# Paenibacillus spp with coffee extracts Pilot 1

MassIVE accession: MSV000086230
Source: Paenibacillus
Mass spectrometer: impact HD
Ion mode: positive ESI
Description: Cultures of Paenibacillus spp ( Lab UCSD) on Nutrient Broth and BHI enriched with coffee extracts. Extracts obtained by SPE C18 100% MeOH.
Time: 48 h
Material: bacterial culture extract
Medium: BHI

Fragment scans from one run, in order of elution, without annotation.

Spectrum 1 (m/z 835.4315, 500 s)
[685.4378,100] | [686.4414,42] | [687.4462,12]

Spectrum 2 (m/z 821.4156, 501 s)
[685.4380,100] | [686.4418,39] | [687.4455,11]

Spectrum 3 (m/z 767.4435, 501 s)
[101.0380,4] | [102.0940,30] | [103.0970,4] | [685.4391,100] | [686.4424,44] | [687.4457,10]

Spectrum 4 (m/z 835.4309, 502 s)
[685.4372,100] | [686.4401,44] | [687.4432,11]

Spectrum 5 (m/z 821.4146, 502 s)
[685.4368,100] | [686.4396,45] | [687.4436,11]

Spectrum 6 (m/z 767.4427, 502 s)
[101.0365,3] | [102.0941,25] | [103.0971,2] | [685.4376,100] | [686.4395,48] | [687.4429,11] | [688.4486,2]

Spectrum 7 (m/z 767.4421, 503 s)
[101.0367,3] | [102.0940,27] | [103.0975,2] | [685.4359,100] | [686.4398,45] | [687.4430,11] | [688.4465,3]

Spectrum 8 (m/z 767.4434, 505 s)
[101.0367,3] | [102.0938,32] | [685.4379,100] | [686.4413,47] | [687.4457,12] | [688.4434,2]

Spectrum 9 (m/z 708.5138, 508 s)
[383.1294,8] | [439.1981,19] | [440.2021,13] | [495.2607,100] | [496.2610,33] | [497.2689,5] | [551.3258,97] | [552.3303,44] | [553.3286,15] | [554.3283,5] | [607.3927,89] | [608.3934,35] | [609.4019,8] | [610.4178,4] | [663.4568,48] | [664.4562,19] | [665.4609,4]

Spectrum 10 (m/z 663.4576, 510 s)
[104.9594,5] | [172.9565,7] | [176.0414,4] | [176.9893,6] | [186.9714,6] | [214.9498,6] | [254.9636,11] | [383.1350,15] | [439.1996,29] | [440.2026,15] | [495.2632,100] | [496.2713,27] | [497.2728,5] | [519.2538,9] | [551.3293,46] | [552.3318,20] | [607.3871,14] | [608.3891,10] | [609.3860,4] | [661.3562,7] | [661.4884,5] | [663.4600,7]

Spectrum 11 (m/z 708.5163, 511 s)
[158.9382,6] | [176.0449,6] | [186.9738,7] | [240.9462,4] | [254.9660,4] | [439.1978,26] | [440.2017,14] | [495.2651,94] | [496.2656,35] | [497.2676,7] | [551.3276,100] | [552.3328,37] | [553.3372,8] | [607.3932,93] | [608.3955,53] | [609.4090,10] | [663.4563,37] | [664.4631,19] | [665.4721,7] | [705.3959,4] | [705.4483,5] | [706.4951,7]

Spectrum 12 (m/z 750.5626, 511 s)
[88.0760,14] | [685.4388,100] | [686.4434,33] | [687.4452,7]

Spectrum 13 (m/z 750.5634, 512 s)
[88.0756,12] | [685.4392,100] | [686.4403,32] | [687.4396,6]

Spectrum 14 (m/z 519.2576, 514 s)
[64.9366,2] | [90.9426,2] | [104.9594,8] | [123.0091,2] | [123.0861,13] | [176.0397,3] | [267.0999,2] | [444.3795,5] | [445.3802,2] | [446.3913,7] | [447.4050,3] | [517.3891,2] | [517.4669,6] | [519.2578,100]

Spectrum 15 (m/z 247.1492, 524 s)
[104.9922,5] | [124.0568,100] | [148.0591,25] | [165.0877,10]

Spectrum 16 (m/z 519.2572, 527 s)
[104.9589,6] | [123.0865,10] | [124.0898,2] | [132.9581,2] | [176.0442,3] | [235.1109,2] | [295.1396,4] | [299.1118,3] | [380.3417,2] | [444.3822,8] | [445.3794,2] | [446.3881,4] | [447.3893,2] | [517.3719,4] | [517.4724,7] | [519.2574,100]

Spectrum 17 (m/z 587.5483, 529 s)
[64.9369,3] | [104.9579,5] | [166.9840,2] | [172.9563,6] | [175.0101,2] | [176.0382,3] | [240.9505,2] | [297.0540,2] | [497.2880,2] | [519.2585,48] | [520.2637,18] | [584.3795,2] | [585.5323,25] | [587.5477,100]

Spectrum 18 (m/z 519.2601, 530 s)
[84.0468,2] | [104.9577,3] | [123.0864,13] | [124.0882,2] | [160.9941,3] | [176.0406,3] | [186.9740,3] | [254.9641,3] | [444.3804,10] | [445.3803,3] | [517.4688,8] | [519.2597,100]

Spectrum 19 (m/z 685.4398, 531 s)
[685.4399,100]

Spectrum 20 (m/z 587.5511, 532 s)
[104.9595,2] | [172.9530,2] | [176.0426,3] | [186.9740,2] | [254.9685,2] | [268.9844,2] | [437.1920,2] | [519.2615,38] | [520.2615,18] | [584.5264,2] | [585.4189,2] | [585.4821,2] | [585.5356,16] | [587.5493,100]

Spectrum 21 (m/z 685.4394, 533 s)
[685.4393,100]

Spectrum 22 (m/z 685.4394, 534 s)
[685.4390,100]

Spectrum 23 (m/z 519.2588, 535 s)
[64.9373,2] | [104.9597,2] | [123.0864,12] | [172.9527,3] | [175.0096,2] | [176.0426,3] | [299.1099,2] | [444.3798,10] | [445.3770,4] | [446.3940,7] | [447.3975,5] | [517.3691,4] | [517.4715,6] | [519.2592,100]

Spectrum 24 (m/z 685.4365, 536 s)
[685.4362,100]

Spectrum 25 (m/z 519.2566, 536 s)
[104.9588,7] | [123.0852,8] | [160.9916,2] | [176.0368,2] | [186.9715,2] | [195.0741,2] | [196.9671,2] | [217.0609,3] | [231.0772,2] | [378.3235,3] | [437.1984,2] | [444.3822,4] | [446.3945,4] | [517.3541,3] | [517.4683,4] | [519.2563,100]

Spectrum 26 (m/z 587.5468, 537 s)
[104.9590,5] | [172.9564,2] | [176.9886,2] | [186.9688,3] | [237.0911,2] | [268.9783,2] | [515.4484,2] | [519.2572,41] | [520.2592,11] | [521.2672,4] | [585.4485,2] | [585.5325,15] | [587.5454,100]

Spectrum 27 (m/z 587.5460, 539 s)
[90.9390,2] | [104.9575,2] | [172.9534,4] | [175.0083,2] | [176.0418,4] | [186.9705,8] | [209.9185,3] | [437.1911,4] | [519.2568,51] | [520.2587,20] | [521.2622,5] | [584.3836,2] | [584.5175,3] | [585.5284,23] | [587.5458,100]

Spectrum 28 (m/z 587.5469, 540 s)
[172.9517,3] | [175.0114,2] | [176.0413,2] | [186.9742,5] | [371.1471,2] | [519.2594,46] | [520.2607,14] | [521.2576,3] | [584.5213,4] | [585.4395,2] | [585.5287,15] | [587.5453,100]

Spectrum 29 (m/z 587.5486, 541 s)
[104.9595,4] | [156.9588,2] | [172.9532,3] | [175.0060,2] | [176.0408,2] | [184.9527,2] | [186.9729,2] | [514.4621,1] | [519.2584,42] | [520.2595,13] | [521.2665,4] | [584.5102,2] | [585.5336,10] | [587.5471,100]

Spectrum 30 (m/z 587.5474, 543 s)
[90.9397,4] | [104.9585,6] | [134.9748,2] | [158.9380,3] | [172.9559,5] | [176.0434,3] | [176.9869,2] | [186.9707,3] | [196.9723,2] | [209.9238,3] | [240.9477,4] | [254.9663,2] | [437.1873,3] | [519.2574,53] | [520.2629,20] | [521.2657,4] | [584.5162,2] | [585.2785,2] | [585.4495,2] | [585.5361,12] | [587.5472,100]

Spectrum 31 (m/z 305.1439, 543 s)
[90.9412,18] | [104.9592,30] | [158.9371,5] | [172.9562,11] | [249.0893,6] | [303.1236,10] | [305.1430,100]

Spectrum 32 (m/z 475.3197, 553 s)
[64.9367,2] | [90.9414,4] | [104.9585,21] | [107.9345,3] | [146.9111,2] | [155.0559,2] | [158.9362,4] | [166.9808,2] | [172.9548,16] | [176.0414,3] | [176.9895,3] | [184.8651,6] | [186.9705,10] | [254.9616,5] | [268.9770,2] | [473.2919,2] | [475.3208,100]

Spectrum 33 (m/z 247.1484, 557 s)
[80.9097,3] | [83.0231,4] | [104.9572,2] | [107.0272,8] | [124.0562,100] | [125.0583,10] | [148.0594,26] | [165.0858,11]

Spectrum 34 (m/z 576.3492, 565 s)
[64.9366,4] | [70.0279,4] | [86.0592,3] | [110.0390,44] | [111.0414,4] | [116.0382,14] | [138.0374,12] | [155.0657,5] | [172.9574,3] | [178.1086,18] | [179.1102,4] | [183.1265,77] | [184.1270,9] | [186.9709,6] | [206.1067,6] | [207.1115,4] | [208.0871,3] | [211.1229,73] | [212.1301,7] | [217.1006,7] | [223.1358,100] | [224.1395,17] | [228.9642,6] | [229.1358,11] | [240.9453,4] | [251.1330,71] | [252.1337,15] | [314.1594,11] | [315.1398,3] | [324.2188,3] | [326.1952,32] | [327.1944,4] | [433.2818,3] | [461.2840,12] | [500.2297,3] | [576.3550,7]

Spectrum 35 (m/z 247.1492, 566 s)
[70.0257,7] | [83.0232,8] | [107.0265,6] | [110.0389,11] | [112.0534,3] | [120.0489,6] | [124.0570,100] | [125.0614,3] | [148.0591,37] | [149.0610,3] | [154.0480,4] | [165.0882,4]

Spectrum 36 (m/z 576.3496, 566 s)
[70.0261,6] | [83.0265,4] | [86.0591,5] | [104.9606,4] | [110.0383,46] | [111.0406,4] | [116.0384,18] | [136.0464,4] | [138.0362,5] | [155.0665,5] | [178.1101,27] | [179.1143,4] | [183.1262,60] | [184.1283,9] | [201.1010,4] | [206.1116,5] | [211.1235,50] | [212.1280,7] | [214.9457,4] | [217.0986,12] | [223.1352,100] | [224.1373,13] | [229.1351,16] | [235.0993,15] | [251.1333,63] | [252.1369,13] | [266.1120,10] | [314.1585,14] | [315.1419,5] | [325.2166,4] | [326.1954,27] | [327.1973,4] | [363.1626,4] | [461.2772,4] | [573.3177,5] | [576.3440,8]

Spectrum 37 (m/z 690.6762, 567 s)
[70.0262,9] | [104.0200,8] | [120.0490,33] | [195.0902,17] | [212.1170,14] | [216.0775,10] | [217.0614,11] | [226.0993,25] | [234.0902,9] | [266.1066,8] | [269.0899,23] | [278.1346,22] | [296.1478,13] | [314.1240,11] | [323.1590,26] | [331.1483,42] | [332.1541,9] | [363.1667,14] | [367.2242,9] | [377.2072,8] | [380.1601,18] | [395.2208,14] | [397.1558,23] | [428.2071,100] | [429.2088,27] | [485.2358,18] | [485.7370,8] | [526.2684,10] | [533.7631,8] | [623.8121,10] | [624.3126,9] | [632.8138,12] | [633.3117,8] | [673.3448,17] | [682.3500,13] | [682.8533,10]

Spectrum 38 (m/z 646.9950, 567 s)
[70.0254,13] | [104.0197,11] | [110.0385,14] | [120.0498,40] | [155.0656,11] | [195.0905,23] | [212.1202,16] | [216.0790,17] | [217.0623,14] | [226.0991,27] | [235.0995,15] | [266.1093,33] | [278.1325,21] | [296.1458,23] | [314.1226,11] | [315.1375,15] | [323.1595,23] | [331.1490,58] | [363.1667,35] | [367.2229,12] | [395.2223,20] | [405.7128,12] | [419.7110,33] | [420.2131,17] | [428.2064,100] | [429.2075,24] | [468.2386,11] | [526.2693,14] | [558.2874,17] | [567.2913,17] | [573.3123,17] | [607.8244,22] | [608.3272,13] | [616.8273,23] | [617.3298,27] | [628.2924,22]

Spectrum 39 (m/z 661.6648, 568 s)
[70.0253,5] | [104.0194,4] | [120.0500,18] | [147.0486,12] | [166.0338,3] | [195.0900,5] | [227.0854,5] | [235.0993,6] | [244.1106,68] | [245.1138,11] | [269.0891,17] | [278.1346,12] | [296.1474,8] | [324.1414,3] | [341.1700,100] | [342.1728,14] | [349.2126,3] | [363.1692,5] | [367.2235,4] | [377.2094,4] | [380.1622,10] | [380.6602,4] | [395.2220,10] | [397.1568,8] | [471.2423,4] | [485.2353,7] | [485.7360,5] | [488.2466,4] | [526.2653,5] | [533.7636,4] | [573.3108,4] | [623.8159,5] | [624.3140,4] | [631.2810,4] | [632.8178,6] | [633.3132,4]

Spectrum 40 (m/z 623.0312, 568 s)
[125.9609,5] | [245.9177,4] | [269.9208,5] | [287.9359,4] | [289.9303,6] | [290.9111,5] | [291.9247,5] | [311.9328,4] | [329.9448,5] | [331.9435,11] | [333.9386,4] | [349.9534,4] | [351.9486,9] | [353.9432,5] | [373.9541,4] | [391.9659,4] | [393.9615,24] | [395.9600,7] | [413.9709,15] | [415.9656,16] | [455.9814,21] | [457.9781,5] | [475.9879,25] | [477.9848,43] | [478.9816,4] | [540.0028,100] | [541.0043,10] | [558.0135,33] | [623.0315,75]
